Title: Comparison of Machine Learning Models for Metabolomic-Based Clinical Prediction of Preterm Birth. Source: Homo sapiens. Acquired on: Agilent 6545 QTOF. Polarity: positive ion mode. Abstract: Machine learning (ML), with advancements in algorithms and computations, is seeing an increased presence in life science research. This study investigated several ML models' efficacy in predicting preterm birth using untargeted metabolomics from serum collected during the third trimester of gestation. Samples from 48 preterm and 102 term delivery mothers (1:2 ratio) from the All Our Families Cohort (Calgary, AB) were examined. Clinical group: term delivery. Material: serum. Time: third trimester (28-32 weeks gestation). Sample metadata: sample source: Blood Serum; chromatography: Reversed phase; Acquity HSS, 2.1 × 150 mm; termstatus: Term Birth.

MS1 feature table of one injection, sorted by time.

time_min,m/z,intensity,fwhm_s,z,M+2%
9.80,556.349,4.6e3,11,2,-
9.80,327.212,1.3e3,4,-,-
9.81,307.166,7.4e3,4,1,-
9.81,528.408,1.4e3,10,1,-
9.81,533.364,7.3e3,8,-,-
9.81,553.871,2.5e3,11,2,-
9.81,454.291,2.5e3,4,-,-
9.81,414.785,1.8e3,11,2,-
9.81,132.003,1.2e3,19,-,-
9.82,495.254,1.6e3,3,1,-
9.82,149.023,1.2e3,4,-,-
9.82,363.176,1.2e3,5,-,-
9.82,506.294,1.0e3,6,1,-
9.83,273.109,6.0e3,4,1,-
9.83,373.197,1.5e3,5,1,-
9.83,762.555,1.2e3,11,-,-
9.83,347.160,9.4e2,4,-,-
9.83,695.435,9.3e2,10,1,-
9.83,179.588,9.6e2,4,-,-
9.84,202.590,2.1e3,4,2,-
9.84,89.507,1.5e3,19,-,-
9.84,307.187,1.0e3,3,-,-
9.84,392.772,9.5e2,10,2,-
9.84,534.336,7.4e3,12,-,-
9.84,437.193,6.0e3,4,1,-
9.84,347.181,2.2e3,5,1,-
9.84,673.422,1.4e3,14,-,-
9.84,186.956,1.0e3,19,-,-
9.85,767.511,5.2e3,10,1,10
9.85,395.249,5.0e3,10,2,-
9.85,391.163,4.3e3,3,1,-
9.86,531.858,3.1e3,13,2,-
9.86,158.962,3.1e3,20,-,-
9.86,311.197,1.9e3,4,1,-
9.86,315.230,1.2e3,4,1,-
9.86,263.197,1.0e3,5,-,-
9.86,379.207,1.5e3,4,1,-
9.86,737.499,1.2e3,8,-,-
9.87,534.838,3.6e3,12,2,-
9.87,508.337,2.0e3,4,1,-
9.88,530.320,1.3e3,4,1,-
9.89,586.307,1.4e3,3,1,-
9.89,515.312,1.3e3,4,2,-
9.89,297.145,1.3e3,5,2,-
9.89,603.296,1.1e3,4,-,-
9.89,580.290,1.1e3,5,-,-
9.90,140.068,3.0e3,10,-,-
9.90,513.326,1.4e3,14,-,-
9.90,339.213,4.1e3,4,1,-
9.90,271.187,2.0e3,4,1,-
9.91,128.951,1.2e3,21,-,-
9.91,501.332,1.1e3,13,-,-
9.92,512.825,4.2e3,12,-,-
9.92,434.225,1.0e3,3,-,-
9.93,651.409,2.2e3,13,2,-
9.93,673.924,1.0e3,12,-,-
9.93,365.192,9.9e2,4,-,-
9.94,509.845,3.8e3,13,2,-
9.94,68.993,1.1e3,19,-,-
9.94,648.931,1.5e3,13,-,-
9.94,292.654,1.2e3,4,-,-
9.95,317.207,1.6e3,6,1,-
9.95,315.194,1.4e3,4,1,-
9.95,546.354,5.5e3,4,1,7
9.95,568.335,1.7e3,5,1,-
9.95,280.190,1.4e3,3,-,-
9.95,84.960,1.3e3,19,-,-
9.96,373.236,1.2e3,12,2,-
9.97,718.528,1.5e3,10,1,-
9.97,184.985,1.3e3,18,-,-
9.97,312.152,1.1e3,4,-,-
9.97,489.338,4.9e3,8,-,-
9.97,310.155,4.4e3,3,-,-
9.97,194.593,1.6e3,4,2,-
9.97,206.101,1.4e3,4,2,-
9.97,393.157,1.2e3,4,-,-
9.97,101.950,1.1e3,17,-,-
9.98,185.588,2.7e3,4,2,-
9.98,299.161,2.0e3,4,1,-
9.98,70.991,1.8e3,18,-,-
9.98,592.336,1.4e3,4,1,-
9.98,332.221,1.1e3,4,-,-
9.98,69.994,4.5e3,19,-,-
9.98,570.354,3.8e3,4,1,-
9.98,249.183,1.8e3,8,-,-
9.98,161.096,1.7e3,4,-,-
9.98,209.117,1.3e3,4,-,-
9.98,215.106,1.1e3,3,-,-
9.98,649.433,1.0e3,10,-,-
9.99,370.257,1.7e3,4,1,-
9.99,269.137,1.0e3,3,-,-
9.99,237.112,9.1e2,3,-,-
9.99,304.653,8.7e2,4,2,-
10.00,125.986,2.4e3,18,-,-
10.01,423.197,3.9e3,5,1,-
10.01,479.319,1.1e3,11,2,-
10.01,437.211,1.1e3,5,-,-
10.02,487.832,4.1e3,10,1,-
10.02,629.396,3.4e3,11,2,-
10.02,626.918,1.8e3,12,1,-
10.03,246.623,3.1e3,3,2,-
10.03,157.083,1.1e3,16,-,-
10.03,142.976,9.3e2,16,-,-
10.03,476.273,5.6e3,3,1,-
10.03,331.187,3.0e3,7,1,-
10.04,490.811,4.5e3,10,-,-
10.04,269.208,2.6e3,6,1,-
10.04,488.334,2.4e3,10,-,-
10.04,627.420,1.3e3,11,2,-
10.04,313.234,1.2e3,6,-,-
10.05,607.383,4.6e3,14,2,-
10.05,257.150,1.4e3,3,-,-
10.05,504.308,9.9e2,3,-,-
10.05,523.250,5.7e3,9,1,-
10.05,465.819,3.3e3,15,2,-
10.05,604.905,2.3e3,14,2,-
10.05,327.192,2.1e3,3,-,-
10.05,674.503,1.6e3,11,1,-
10.05,427.139,9.1e2,2,-,-
10.06,539.317,3.5e3,5,-,-
10.06,140.068,2.8e3,2,-,-
10.06,329.208,1.8e3,5,1,-
10.06,525.263,1.1e3,3,-,-
10.06,505.310,1.1e3,6,3,-
10.07,467.260,1.7e3,3,1,-
10.07,603.297,2.4e3,9,-,-
10.07,279.194,1.2e3,4,-,-
10.07,830.548,1.0e3,2,1,-
10.08,597.279,9.4e2,8,-,-
10.08,799.979,1.2e3,6,2,-
10.09,586.307,7.1e3,7,-,-
10.09,298.144,2.1e3,7,2,-
10.09,580.290,2.9e3,7,1,-
10.09,526.301,2.2e3,5,2,-
10.09,276.633,2.0e3,6,2,-
10.09,522.794,1.9e3,4,1,-
10.10,524.298,4.4e3,5,2,-
10.10,296.145,2.1e3,6,2,-
10.10,523.297,2.1e3,5,2,-
10.10,275.633,9.7e2,5,2,-
10.10,762.978,6.3e3,3,2,-
10.10,297.146,4.9e3,7,2,-
10.10,534.292,2.0e3,6,1,-
10.10,771.964,1.5e3,4,2,-
10.11,913.604,1.8e3,7,-,-
10.11,295.643,1.6e3,6,-,-
10.11,459.246,1.2e3,6,-,-
10.11,277.631,1.0e3,6,-,-
10.11,280.171,9.5e2,5,-,-
10.11,595.255,9.2e2,7,-,-
10.11,796.971,1.3e3,4,2,-
10.11,787.984,1.0e3,4,2,-
10.12,540.318,3.1e3,4,2,-
10.13,790.994,2.6e3,4,2,-
10.13,214.216,4.2e3,4,1,-
10.13,269.643,9.0e2,7,-,-
10.14,292.654,4.2e3,6,2,-
10.14,587.310,1.5e3,7,-,-
10.14,457.305,9.6e2,15,-,-
10.15,445.312,1.6e3,6,-,-
10.16,583.393,1.7e3,15,2,-
10.16,298.176,4.3e3,5,1,-
10.16,98.984,2.4e3,4,-,-
10.17,267.171,6.4e3,4,-,-
10.18,582.892,2.8e3,14,1,-
10.18,309.181,3.4e3,5,1,-
10.18,869.578,2.1e3,11,1,15
10.19,585.370,4.9e3,12,2,-
10.19,443.806,3.4e3,12,1,-
10.19,140.067,2.9e3,6,-,-
10.19,630.476,1.3e3,11,1,-
10.19,605.327,8.9e2,3,1,-
10.20,635.432,6.7e3,10,-,-
10.20,447.286,1.2e3,12,-,-
10.21,523.250,2.4e3,7,-,-
10.21,680.458,8.8e2,3,-,-
10.21,475.959,1.1e3,12,-,-
10.22,636.435,1.8e3,10,-,-
10.23,280.654,3.8e3,4,2,-
10.23,525.265,3.5e3,7,1,-
10.23,563.859,4.1e3,12,-,-
10.23,377.192,3.0e3,6,1,-
10.23,476.293,1.1e3,9,-,-
10.24,444.307,1.7e3,11,-,-
10.24,321.240,9.8e2,8,-,-
10.24,560.879,3.6e3,13,2,-
10.24,702.443,1.1e3,14,-,-
10.24,435.293,9.5e2,10,-,-
10.25,319.223,5.7e3,5,1,-
10.25,461.283,1.1e3,13,-,-
10.25,563.357,6.8e3,12,1,-
10.27,570.353,1.0e3,4,1,-
10.28,421.793,2.6e3,11,-,-
10.29,680.932,1.3e3,11,2,-
10.29,552.363,1.2e3,13,1,-
10.29,611.302,4.5e3,8,1,7
10.29,424.772,3.0e3,11,-,-
10.29,825.552,2.9e3,11,-,-
10.29,677.952,1.2e3,13,1,-
10.30,243.134,1.4e3,6,-,-
10.30,263.197,9.7e2,20,-,-
10.30,680.430,1.9e3,12,1,-
10.31,204.138,4.0e3,4,1,-
10.31,281.210,1.3e3,3,-,-
10.31,826.555,1.0e3,12,1,-
10.31,371.178,1.0e3,3,-,-
10.31,344.239,9.1e2,3,-,-
10.31,293.207,2.6e3,6,1,-
10.31,372.273,1.8e3,3,1,-
10.31,203.599,1.5e3,4,2,-
10.32,422.294,1.4e3,11,2,-
10.32,530.353,1.1e3,12,-,-
10.33,678.453,9.3e2,12,-,-
10.34,424.271,7.0e3,11,1,-
10.34,538.866,4.5e3,12,2,-
10.34,665.441,1.1e3,4,1,-
10.34,502.288,2.7e3,4,1,-
10.34,259.630,1.8e3,4,2,-
10.34,329.207,1.4e3,16,-,-
10.35,541.844,4.4e3,14,2,-
10.35,331.223,1.4e3,5,1,-
10.35,591.406,4.7e3,8,-,-
10.35,621.415,2.1e3,4,1,-
10.35,656.440,1.3e3,12,-,-
10.36,178.088,1.3e3,3,2,-
10.36,235.168,6.9e3,3,1,-
10.37,658.417,2.8e3,12,2,-
10.37,438.296,1.9e3,4,1,-
10.37,586.450,1.0e3,9,-,-
10.37,331.187,5.2e3,3,1,-
10.37,194.593,4.0e3,3,2,-
10.37,577.391,3.0e3,4,1,-
10.37,520.334,1.5e3,14,-,-
10.37,592.409,1.4e3,9,-,-
10.37,333.166,8.8e2,3,-,-
10.38,399.174,1.5e3,4,-,-
10.38,572.434,1.2e3,4,1,-
10.39,240.232,1.3e3,3,-,-
10.39,655.939,1.8e3,13,-,-
10.39,249.184,1.6e3,3,1,-
10.40,516.853,4.4e3,13,-,-
10.40,528.408,1.9e3,4,1,-
10.40,533.364,4.8e3,4,1,-
10.40,434.754,1.3e3,4,2,-
10.41,548.378,5.9e3,3,1,5
10.41,531.351,4.4e3,3,1,-
10.41,140.068,3.3e3,6,-,-
10.41,285.152,1.7e3,4,2,-
10.41,285.202,1.1e3,4,-,-
10.41,513.340,1.6e3,3,1,-
10.41,569.300,9.5e2,3,-,-
10.41,575.316,8.7e2,4,-,-
10.42,576.408,1.4e3,4,-,-
10.42,489.338,7.2e3,4,1,4
10.42,612.322,3.0e3,4,1,-
10.42,484.382,2.7e3,4,1,-
10.42,629.312,2.0e3,4,1,-
10.42,288.640,1.4e3,6,-,-
10.42,606.306,1.2e3,7,-,-
10.42,550.314,1.1e3,5,2,-
10.42,288.138,9.2e2,5,-,-
10.43,289.640,4.1e3,6,2,-
10.43,104.106,3.9e3,5,-,-
10.43,290.639,1.7e3,6,2,-
10.43,782.529,1.4e3,10,1,-
10.43,776.571,1.3e3,9,-,-
10.43,291.192,1.2e3,4,-,-
10.43,513.243,1.0e3,5,-,-
10.44,517.354,2.4e3,15,-,-
10.44,504.340,1.9e3,4,1,-
10.44,508.336,1.4e3,14,-,-
10.44,482.359,2.4e3,5,1,-
10.44,633.926,2.1e3,13,-,-
10.45,781.526,4.5e3,10,-,-
10.45,440.356,2.5e3,4,1,-
10.45,247.226,1.3e3,5,-,-
10.45,291.252,1.3e3,4,-,-
10.45,502.325,9.5e2,5,-,-
10.45,636.404,3.4e3,14,-,-
10.45,480.343,2.0e3,4,-,-
10.45,396.330,1.6e3,4,-,-
10.45,377.194,1.0e3,5,-,-
10.46,402.257,3.6e3,14,2,-
10.46,634.427,1.4e3,14,-,-
10.46,352.304,1.5e3,4,-,-
10.46,308.278,1.4e3,4,1,-
10.46,451.228,1.2e3,4,-,-
10.46,533.147,1.1e3,3,-,-
10.46,757.468,1.1e3,3,1,-
10.46,335.278,9.4e2,4,-,-
10.47,623.300,3.0e3,6,1,-
10.47,636.905,2.4e3,13,-,-
10.48,545.378,2.0e3,3,1,-
10.48,327.249,1.9e3,5,1,-
10.49,637.407,9.3e2,13,-,-
10.50,713.443,1.8e3,3,1,-
10.50,259.063,1.6e3,4,-,-
10.50,418.739,1.1e3,4,2,-
10.50,353.228,9.2e2,3,-,-
10.50,203.106,3.9e3,4,1,-
10.50,476.320,3.7e3,3,1,-
10.50,277.179,3.4e3,4,1,-
10.50,459.293,2.1e3,4,1,-
10.50,178.580,1.4e3,3,2,-
10.50,367.148,1.3e3,3,-,-
10.50,318.062,1.3e3,4,-,-
10.50,175.111,1.2e3,4,-,-
10.50,249.124,1.1e3,4,2,-
10.51,199.093,2.6e3,4,2,-
10.51,57.069,2.1e3,4,-,-
10.51,300.089,1.5e3,4,-,-
10.51,165.054,1.1e3,4,-,-
10.51,361.130,1.1e3,4,1,-
10.52,669.417,3.3e3,3,1,-
10.52,615.393,1.3e3,13,-,-
10.52,611.913,2.7e3,13,2,-
10.52,664.460,1.1e3,4,1,-
10.53,494.840,4.5e3,12,1,-
10.54,614.391,4.6e3,13,2,-
10.55,625.391,5.1e3,3,1,6
10.55,620.435,2.0e3,3,1,-
10.56,737.500,5.5e3,9,1,-
10.56,547.379,2.5e3,8,-,-
10.56,498.321,1.4e3,11,2,-
10.56,380.244,1.2e3,10,-,-
10.56,486.326,1.2e3,12,2,-
10.56,732.544,1.1e3,10,1,-
10.56,313.213,1.3e3,4,-,-
10.56,495.307,1.2e3,13,-,-
10.57,581.365,7.3e3,3,1,5
10.57,576.408,2.8e3,3,1,-
10.57,321.239,1.4e3,5,-,-
10.58,463.264,1.1e3,3,-,-
10.58,510.353,1.0e3,7,-,-
10.58,495.341,2.4e3,13,-,-
10.58,70.991,2.0e3,96,-,-
10.60,480.965,9.4e2,12,-,-
10.60,532.382,2.8e3,3,1,-
10.62,365.134,2.5e3,8,1,-
10.62,141.958,9.0e2,54,-,-
10.63,592.378,6.0e3,13,1,-
10.63,589.900,3.3e3,12,2,-
10.63,488.356,1.9e3,4,1,-
10.63,444.329,1.6e3,4,1,-
10.63,480.630,1.1e3,13,-,-
10.64,317.208,5.1e3,4,1,-
10.64,399.197,1.9e3,4,1,-
10.64,356.278,1.3e3,3,-,-
10.64,709.952,8.9e2,11,-,-
10.64,472.827,4.5e3,13,2,-
10.65,236.164,3.4e3,3,1,-
10.65,400.304,1.4e3,4,1,-
10.66,592.879,3.5e3,13,1,-
10.66,464.311,1.9e3,8,1,-
10.66,476.308,1.3e3,11,-,-
10.66,161.096,1.2e3,4,-,-
10.66,178.580,4.0e3,4,2,-
10.66,262.143,2.1e3,4,1,-
10.66,199.093,2.1e3,4,2,-
10.66,709.450,1.1e3,13,-,-
10.66,444.307,9.2e2,3,1,-
10.69,685.462,9.0e2,13,-,-
10.69,283.223,2.0e3,8,-,-
10.70,101.950,1.0e3,43,-,-
10.70,466.289,9.8e2,11,-,-
10.70,142.976,9.6e2,27,-,-
10.71,140.951,1.6e3,64,-,-
10.71,687.939,1.1e3,14,2,-
10.71,688.518,1.0e3,10,1,-
10.71,693.474,4.1e3,9,1,7
10.72,311.197,2.0e3,6,1,-
10.72,465.280,9.5e2,4,-,-
10.73,570.866,3.4e3,13,1,-
10.73,125.985,2.1e3,53,-,-
10.73,687.437,1.6e3,14,-,-
10.73,84.959,1.3e3,72,-,-
10.74,349.270,8.9e2,6,-,-
10.74,567.887,3.5e3,12,2,-
10.74,503.353,1.0e3,7,1,-
10.75,570.365,6.8e3,13,1,-
10.75,371.275,1.2e3,16,-,-
10.75,124.964,1.1e3,116,-,-
10.75,684.960,1.0e3,13,1,-
10.76,465.244,3.3e3,6,1,-
10.76,453.292,7.0e3,11,2,-
10.77,450.814,3.3e3,11,2,-
10.77,508.374,1.4e3,6,1,-
10.77,331.187,7.3e3,3,1,-
10.77,883.594,1.2e3,11,1,-
10.77,465.955,9.4e2,14,-,-
10.79,69.994,4.9e3,139,-,-
10.81,665.926,1.6e3,12,2,-
10.81,549.355,1.3e3,13,-,-
10.81,335.124,1.2e3,3,-,-
10.81,281.171,1.8e3,5,1,-
10.82,665.425,2.4e3,14,1,-
10.82,662.947,1.5e3,13,2,-
10.82,567.348,1.4e3,5,1,-
10.82,537.360,9.0e2,12,-,-
10.83,548.352,7.0e3,12,2,-
